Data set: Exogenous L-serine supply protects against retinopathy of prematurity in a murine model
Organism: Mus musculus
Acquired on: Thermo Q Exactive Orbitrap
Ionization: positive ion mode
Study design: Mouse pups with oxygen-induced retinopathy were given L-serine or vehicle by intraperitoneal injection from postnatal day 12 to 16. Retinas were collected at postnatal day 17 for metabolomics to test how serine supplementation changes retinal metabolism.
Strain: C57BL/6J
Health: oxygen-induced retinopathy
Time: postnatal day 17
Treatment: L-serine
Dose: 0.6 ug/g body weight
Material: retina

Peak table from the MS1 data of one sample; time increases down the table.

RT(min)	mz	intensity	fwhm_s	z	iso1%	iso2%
5.73	136.075	3.6e4	24	-	-	-
5.73	162.021	2.5e4	14	-	-	-
5.76	104.071	2.2e5	60	-	-	-
5.76	174.021	1.2e5	14	1	8	-
5.76	76.040	4.9e4	13	-	-	-
5.76	192.047	4.3e4	22	-	-	-
5.76	76.022	3.5e4	19	-	-	-
5.78	279.133	4.6e4	30	-	-	-
5.78	150.058	3.5e4	16	-	-	-
5.78	241.013	3.3e4	26	-	-	-
5.80	213.030	1.0e5	13	-	-	-
5.80	102.055	7.1e4	14	-	-	-
5.84	204.122	1.7e5	27	-	-	-
5.84	100.022	1.1e5	22	-	-	-
5.84	183.101	5.7e4	20	-	-	-
5.84	128.070	4.3e4	71	-	-	-
5.86	91.026	2.6e5	23	-	-	-
5.86	136.023	1.3e5	22	-	-	-
5.86	384.930	4.0e4	15	-	-	-
5.86	134.000	3.0e4	9	-	-	-
5.88	151.061	1.6e5	18	-	-	-
5.88	151.958	4.3e4	20	-	-	-
5.88	154.122	4.1e4	61	-	-	-
5.88	96.045	3.7e4	17	-	-	-
5.88	128.082	3.0e4	10	-	-	-
5.88	134.001	3.0e4	8	-	-	-
5.90	75.056	3.7e4	30	-	-	-
5.90	106.086	3.4e4	34	-	-	-
5.90	160.042	2.7e4	19	-	-	-
5.93	154.097	9.3e4	14	-	-	-
5.93	91.029	7.8e4	119	-	-	-
5.93	75.100	4.8e4	44	-	-	-
5.93	78.357	4.6e4	15	-	-	-
5.93	219.079	3.7e4	22	-	-	-
5.93	266.901	3.6e4	5	-	-	-
5.93	269.313	3.2e4	9	-	-	-
5.93	267.863	3.1e4	11	-	-	-
5.95	103.955	1.4e5	15	-	-	-
5.95	135.053	4.7e4	15	-	-	-
5.95	145.014	3.4e4	10	-	-	-
5.97	69.011	3.8e4	13	-	-	-
5.97	83.370	3.0e4	25	-	-	-
5.99	178.071	1.5e5	21	-	-	-
5.99	269.328	9.0e4	19	-	-	-
5.99	266.886	8.4e4	9	-	-	-
5.99	72.081	8.2e4	83	-	-	-
5.99	69.894	6.5e4	16	-	-	-
5.99	221.857	6.3e4	10	-	-	-
5.99	482.150	6.0e4	20	-	-	-
5.99	247.166	5.7e4	15	-	-	-
5.99	418.047	5.5e4	19	-	-	-
5.99	279.579	5.3e4	19	-	-	-
5.99	629.051	4.0e4	8	-	-	-
5.99	119.085	3.9e4	59	-	-	-
5.99	347.242	3.6e4	14	-	-	-
5.99	84.640	2.6e4	21	-	-	-
5.99	135.026	2.6e4	10	-	-	-
6.01	290.085	2.3e5	18	-	-	-
6.01	388.127	2.0e5	21	-	-	-
6.01	272.096	1.1e5	18	-	-	-
6.01	133.999	9.0e4	13	-	-	-
6.01	88.460	8.2e4	15	-	-	-
6.01	69.894	7.3e4	11	-	-	-
6.01	574.825	6.8e4	8	-	-	-
6.01	157.262	6.8e4	13	-	-	-
6.01	353.842	6.6e4	15	-	-	-
6.01	462.162	6.4e4	21	-	-	-
6.01	684.086	6.1e4	9	-	-	-
6.01	312.129	5.7e4	11	-	-	-
6.01	187.156	4.5e4	18	-	-	-
6.01	84.687	4.4e4	15	-	-	-
6.01	81.519	4.2e4	10	-	-	-
6.01	115.539	4.2e4	19	-	-	-
6.01	83.790	4.2e4	21	-	-	-
6.01	221.855	4.1e4	11	-	-	-
6.01	88.399	4.0e4	9	-	-	-
6.01	133.049	3.9e4	24	-	-	-
6.01	483.016	3.2e4	13	-	-	-
6.01	85.720	3.2e4	8	-	-	-
6.01	79.924	3.2e4	21	-	-	-
6.01	115.484	3.1e4	15	-	-	-
6.01	157.259	2.6e4	13	-	-	-
6.01	87.044	2.5e4	9	-	-	-
6.03	330.024	2.5e5	23	-	-	-
6.03	435.164	1.5e5	29	-	-	-
6.03	246.099	1.0e5	14	-	-	-
6.03	78.359	9.8e4	9	-	-	-
6.03	346.080	9.2e4	24	-	-	-
6.03	268.421	7.5e4	20	-	-	-
6.03	164.055	6.9e4	23	-	-	-
6.03	78.328	5.9e4	16	-	-	-
6.03	827.738	5.2e4	14	-	-	-
6.03	100.647	5.0e4	12	-	-	-
6.03	187.155	4.8e4	16	-	-	-
6.03	489.792	4.7e4	8	-	-	-
6.03	88.857	4.5e4	15	-	-	-
6.03	758.568	4.4e4	24	-	-	-
6.03	194.886	4.0e4	37	-	-	-
6.03	89.785	4.0e4	20	-	-	-
6.03	134.055	3.8e4	15	-	-	-
6.03	81.116	3.6e4	14	-	-	-
6.03	82.746	3.4e4	21	-	-	-
6.03	69.327	3.2e4	12	-	-	-
6.03	226.458	3.2e4	23	-	-	-
6.03	91.205	3.1e4	17	-	-	-
6.03	93.896	2.9e4	14	-	-	-
6.03	93.041	2.9e4	19	-	-	-
6.03	86.599	2.9e4	11	-	-	-
6.03	69.034	2.8e4	19	-	-	-
6.03	90.966	2.8e4	15	-	-	-
6.05	109.051	1.4e5	20	-	-	-
6.05	85.029	1.1e5	13	-	-	-
6.05	73.029	8.6e4	9	-	-	-
6.05	414.123	5.8e4	23	-	-	-
6.05	371.080	5.7e4	17	-	-	-
6.05	267.797	4.8e4	10	-	-	-
6.05	629.058	4.4e4	25	-	-	-
6.05	165.113	4.4e4	58	-	-	-
6.05	91.686	3.7e4	18	-	-	-
6.05	78.329	3.6e4	25	-	-	-
6.05	121.950	3.1e4	19	-	-	-
6.07	124.039	1.4e5	20	-	-	-
6.07	332.023	1.3e5	23	-	-	-
6.07	160.061	8.0e4	23	-	-	-
6.07	84.687	7.3e4	17	-	-	-
6.07	115.540	5.6e4	20	-	-	-
6.07	88.460	4.9e4	26	-	-	-
6.07	69.868	4.4e4	18	-	-	-
6.07	269.313	4.2e4	13	-	-	-
6.07	67.310	4.2e4	17	-	-	-
6.07	86.158	4.1e4	18	-	-	-
6.07	171.137	3.6e4	84	-	-	-
6.07	92.658	3.5e4	23	-	-	-
6.07	82.129	3.1e4	26	-	-	-
6.07	85.939	3.1e4	18	-	-	-
6.07	266.900	3.0e4	15	-	-	-
6.07	84.522	2.8e4	25	-	-	-
6.07	86.821	2.7e4	24	-	-	-
6.07	68.541	2.7e4	11	-	-	-
6.10	370.116	9.2e4	18	-	-	-
6.10	94.040	8.1e4	15	-	-	-
6.10	294.099	5.3e4	19	-	-	-
6.10	71.013	5.2e4	14	-	-	-
6.10	169.060	5.1e4	29	-	-	-
6.10	195.122	4.9e4	25	-	-	-
6.10	67.151	4.7e4	20	-	-	-
6.10	78.390	2.7e4	20	-	-	-
6.12	78.359	7.2e4	11	-	-	-
6.12	78.358	3.9e4	24	-	-	-
6.12	144.101	3.2e4	15	-	-	-
6.12	115.123	3.2e4	16	-	-	-
6.12	68.385	3.2e4	15	-	-	-
6.12	86.599	2.7e4	12	-	-	-
6.14	266.886	9.2e4	10	-	-	-
6.14	246.238	8.5e4	23	-	-	-
6.14	268.341	8.4e4	15	-	-	-
6.14	267.863	6.5e4	11	-	-	-
6.14	100.648	6.2e4	20	-	-	-
6.14	267.785	6.1e4	19	-	-	-
6.14	157.263	3.8e4	12	-	-	-
6.14	108.056	3.7e4	15	-	-	-
6.14	905.828	3.5e4	15	-	-	-
6.14	84.523	3.0e4	10	-	-	-
6.14	303.215	2.8e4	14	-	-	-
6.16	85.029	1.4e5	12	-	-	-
6.16	84.688	7.1e4	11	-	-	-
6.16	78.360	6.3e4	13	-	-	-
6.16	123.092	5.8e4	21	-	-	-
6.16	267.943	5.7e4	24	-	-	-
6.16	137.045	5.6e4	42	-	-	-
6.16	267.866	5.1e4	11	-	-	-
6.16	100.649	5.0e4	18	-	-	-
6.16	118.066	4.9e4	30	-	-	-
6.16	88.461	4.7e4	18	-	-	-
6.16	100.649	4.7e4	14	-	-	-
6.16	69.895	4.0e4	10	-	-	-
6.16	134.000	3.8e4	7	-	-	-
6.16	138.068	3.7e4	9	-	-	-
6.16	905.844	3.5e4	24	-	-	-
6.16	157.264	3.5e4	6	-	-	-
6.16	69.896	3.4e4	11	-	-	-
6.16	300.179	3.4e4	12	-	-	-
6.16	139.123	3.3e4	29	-	-	-
6.16	151.122	3.3e4	44	-	-	-
6.16	88.459	2.9e4	28	-	-	-
6.16	187.126	2.7e4	21	-	-	-
6.18	302.195	2.2e5	27	1	23	-
6.18	372.076	2.0e5	28	-	-	-
6.18	187.096	9.1e4	17	-	-	-
6.18	105.954	8.3e4	34	-	-	-
6.18	84.689	6.5e4	6	-	-	-
6.18	122.096	3.5e4	66	-	-	-
6.20	103.955	1.6e5	23	-	-	-
6.20	139.050	9.3e4	16	-	-	-
6.20	247.166	5.8e4	10	-	-	-
6.20	298.114	5.5e4	16	-	-	-
6.20	211.996	3.8e4	22	-	-	-
6.20	629.050	3.7e4	7	-	-	-
6.20	84.081	3.1e4	34	-	-	-
6.22	206.047	4.0e4	21	-	-	-
6.22	221.859	3.6e4	10	-	-	-
6.22	182.190	3.3e4	21	-	-	-
6.22	192.887	3.3e4	29	-	-	-
6.24	304.915	5.9e4	10	-	-	-
6.24	171.137	3.5e4	95	-	-	-
6.24	782.567	3.2e4	15	-	-	-
6.24	254.116	3.1e4	6	-	-	-
6.26	735.570	3.0e4	11	-	-	-
6.28	126.022	1.3e5	18	-	-	-
6.28	182.055	6.0e4	20	-	-	-
6.28	329.004	4.9e4	25	-	-	-
6.28	168.032	4.7e4	16	-	-	-
6.28	285.297	3.1e4	14	-	-	-
6.30	111.055	1.7e5	51	-	-	-
6.30	198.042	5.4e4	17	-	-	-
6.30	202.014	2.5e4	12	-	-	-
6.32	237.910	1.3e5	103	-	-	-
6.32	257.266	6.2e4	113	-	-	-
6.32	250.987	5.2e4	24	-	-	-
6.32	227.969	2.8e4	14	-	-	-
6.32	190.014	2.7e4	9	-	-	-
6.32	213.048	2.6e4	13	-	-	-
6.32	122.009	2.6e4	8	-	-	-
6.32	219.898	2.5e4	18	-	-	-
6.34	209.041	2.5e5	16	1	8	9
6.34	304.210	6.9e4	23	-	-	-
6.34	178.053	6.2e4	15	-	-	-
6.34	324.844	3.1e4	19	-	-	-
6.34	419.314	2.7e4	20	-	-	-
6.36	190.060	3.3e4	92	-	-	-
6.36	333.147	2.8e4	12	-	-	-
6.39	145.985	1.9e5	110	-	-	-
6.39	229.154	1.1e5	25	-	-	-
6.39	257.112	7.6e4	18	-	-	-
6.39	324.090	4.4e4	22	-	-	-
6.39	148.042	2.7e4	15	-	-	-
6.41	268.024	1.8e5	14	-	-	-
6.41	222.121	1.6e5	23	-	-	-
6.41	220.057	1.6e5	17	-	-	-
6.41	124.076	4.5e4	19	-	-	-
6.41	251.084	2.9e4	16	-	-	-
6.43	130.132	7.8e4	7	-	-	-
6.43	222.124	5.7e4	24	-	-	-
6.45	234.917	3.5e4	51	-	-	-
6.47	220.059	1.6e5	8	1	9	-
6.47	120.056	5.9e4	11	-	-	-
6.47	144.951	4.2e4	10	-	-	-
6.47	181.985	2.8e4	12	-	-	-
6.47	149.013	2.5e4	28	-	-	-
6.49	97.076	1.5e5	5	-	-	-
6.49	110.071	1.5e5	5	-	-	-
6.49	112.087	1.5e5	5	-	-	-
6.49	140.081	1.1e5	5	-	-	-
6.49	137.082	1.0e5	6	-	-	-
6.49	113.071	1.0e5	17	-	-	-
6.49	95.061	7.6e4	14	-	-	-
6.49	85.076	6.1e4	6	-	-	-
6.49	136.086	5.7e4	6	-	-	-
6.49	85.040	4.9e4	11	-	-	-
6.49	134.071	4.6e4	8	-	-	-
6.49	100.051	3.7e4	18	-	-	-
6.49	170.092	3.4e4	10	-	-	-
6.49	109.076	3.3e4	33	-	-	-
6.49	149.082	2.8e4	10	-	-	-
6.49	129.066	2.7e4	8	-	-	-
6.51	130.185	2.4e5	5	-	-	-
6.51	215.048	4.7e4	19	-	-	-
6.51	174.112	3.5e4	24	-	-	-
6.51	166.086	2.6e4	27	-	-	-
6.53	271.091	2.3e5	16	-	-	-
6.53	244.153	1.2e5	16	1	12	-
6.53	172.096	7.3e4	50	-	-	-
6.53	170.081	6.8e4	21	-	-	-
6.53	276.125	4.2e4	28	-	-	-
6.53	177.008	3.3e4	18	-	-	-
6.53	100.648	2.7e4	16	-	-	-
6.56	190.107	1.9e5	256	-	-	-
6.56	203.110	8.3e4	22	-	-	-
6.56	461.209	8.1e4	10	1	23	-
6.56	182.047	4.3e4	26	-	-	-
6.56	98.023	2.8e4	13	-	-	-
6.58	145.013	4.4e4	46	-	-	-
6.58	355.171	3.2e4	13	-	-	-
6.58	96.008	3.0e4	8	-	-	-
6.58	239.009	2.8e4	14	-	-	-
6.58	215.084	2.8e4	20	-	-	-
6.60	188.164	5.1e4	13	-	-	-
6.60	145.014	4.7e4	33	-	-	-
6.60	234.042	4.7e4	12	-	-	-
6.60	84.689	4.1e4	15	-	-	-
6.60	132.964	3.6e4	76	-	-	-
6.62	221.114	6.6e4	23	-	-	-
6.62	129.747	5.1e4	14	3	29	-
6.62	130.573	4.7e4	13	-	-	-
6.62	80.050	4.6e4	32	-	-	-
6.62	156.101	3.9e4	24	-	-	-
6.62	78.360	3.2e4	8	-	-	-
6.62	574.810	2.7e4	9	-	-	-
6.65	90.055	2.3e5	37	-	-	-
6.65	293.073	5.3e4	12	-	-	-
6.65	78.359	4.1e4	13	-	-	-
6.65	283.007	4.0e4	12	-	-	-
6.65	275.074	3.8e4	18	-	-	-
6.65	133.999	3.4e4	20	-	-	-
6.65	140.034	3.2e4	14	-	-	-
6.65	272.094	2.9e4	15	-	-	-
6.65	88.461	2.9e4	15	-	-	-
6.65	93.041	2.9e4	38	-	-	-
6.65	217.117	2.9e4	20	-	-	-
6.65	97.040	2.8e4	20	-	-	-
6.67	137.045	2.7e5	18	-	-	-
6.67	105.954	8.3e4	73	-	-	-
6.67	252.053	8.0e4	20	-	-	-
6.67	86.097	6.8e4	11	-	-	-
6.67	349.073	6.0e4	27	-	-	-
6.67	152.056	5.9e4	37	-	-	-
6.67	274.034	3.9e4	15	-	-	-
6.67	449.008	3.4e4	16	-	-	-
6.67	782.565	3.4e4	23	-	-	-
6.67	285.004	3.0e4	14	-	-	-
6.69	267.058	3.0e5	15	1	13	-
6.69	131.156	2.3e5	19	-	-	-
6.69	245.076	2.1e5	18	1	12	-
6.69	114.038	1.0e5	16	-	-	-
6.69	387.082	3.7e4	8	-	-	-
6.69	221.858	3.4e4	7	-	-	-
6.69	533.109	3.0e4	16	-	-	-
6.69	192.086	2.5e4	20	-	-	-
6.71	96.008	5.2e4	12	-	-	-
6.71	167.069	4.5e4	19	-	-	-
6.71	113.013	2.8e4	11	-	-	-
6.71	133.049	2.5e4	11	-	-	-
6.75	167.075	1.8e5	15	1	7	-
6.75	149.045	4.8e4	18	-	-	-
6.75	200.091	4.4e4	21	-	-	-
6.75	95.024	2.8e4	16	-	-	-
6.75	97.029	2.7e4	14	-	-	-
6.77	72.081	6.6e4	28	-	-	-
6.77	162.112	3.8e4	20	-	-	-
6.77	283.032	3.7e4	18	-	-	-
6.77	511.127	3.0e4	11	-	-	-
6.79	314.091	1.5e5	18	1	13	-
6.79	132.065	1.5e5	23	-	-	-
6.79	142.086	7.7e4	23	-	-	-
6.79	371.031	3.5e4	18	-	-	-
6.79	122.060	2.7e4	17	-	-	-
6.81	330.059	6.7e4	23	1	26	-
6.81	245.149	6.1e4	32	-	-	-
6.81	242.112	5.0e4	16	-	-	-
6.81	305.013	2.7e4	9	-	-	-
6.81	146.026	2.6e4	19	-	-	-
6.83	226.081	2.7e5	17	1	11	-
6.83	189.123	1.8e5	52	-	-	-
6.83	160.096	1.7e5	22	-	-	-
6.83	298.114	1.4e5	18	1	13	-
6.83	281.047	7.7e4	23	-	-	-
6.83	248.063	6.1e4	11	-	-	-
6.83	239.000	4.9e4	31	-	-	-
6.83	289.039	4.5e4	22	-	-	-
6.83	361.138	4.3e4	13	-	-	-
6.83	118.086	3.2e4	20	-	-	-
6.85	223.044	8.4e4	31	-	-	-
6.85	86.097	6.1e4	10	-	-	-
6.85	263.037	2.9e4	19	-	-	-
6.89	103.955	1.3e5	8	-	-	-
6.89	190.050	4.2e4	21	-	-	-
6.92	85.029	1.5e5	7	-	-	-
6.92	229.049	1.4e5	14	1	9	-
6.92	121.966	1.1e5	96	-	-	-
6.92	123.964	4.9e4	70	-	-	-
6.94	74.061	2.6e5	18	-	-	-
6.94	120.011	2.2e5	24	-	-	-
6.94	197.988	1.2e5	35	-	-	-
6.94	335.058	4.9e4	13	-	-	-
6.94	240.035	3.7e4	15	-	-	-
6.94	196.063	3.2e4	17	-	-	-
6.94	223.033	3.1e4	13	-	-	-
6.96	413.122	1.2e5	19	-	-	-
6.96	88.051	5.5e4	47	-	-	-
6.96	199.008	4.3e4	18	-	-	-
6.96	319.131	3.3e4	23	-	-	-
6.96	226.068	3.1e4	13	-	-	-
6.98	103.955	1.3e5	26	-	-	-
6.98	240.101	1.2e5	18	1	25	-
6.98	182.030	5.7e4	13	-	-	-
6.98	96.045	3.5e4	33	-	-	-
6.98	217.154	3.0e4	29	-	-	-
7.00	175.041	1.2e5	17	-	-	-
7.00	144.065	1.0e5	17	-	-	-
7.00	162.075	9.1e4	31	-	-	-
7.00	130.966	7.1e4	91	-	-	-
7.02	138.054	1.0e5	10	-	-	-
7.02	186.075	4.8e4	16	-	-	-
7.02	262.110	3.0e4	10	-	-	-
7.04	240.108	8.0e4	14	-	-	-
7.04	201.051	4.8e4	18	-	-	-
7.04	88.461	3.0e4	23	-	-	-
7.07	181.009	1.1e5	12	-	-	-
7.07	138.077	7.1e4	8	-	-	-
7.07	330.924	5.2e4	18	-	-	-
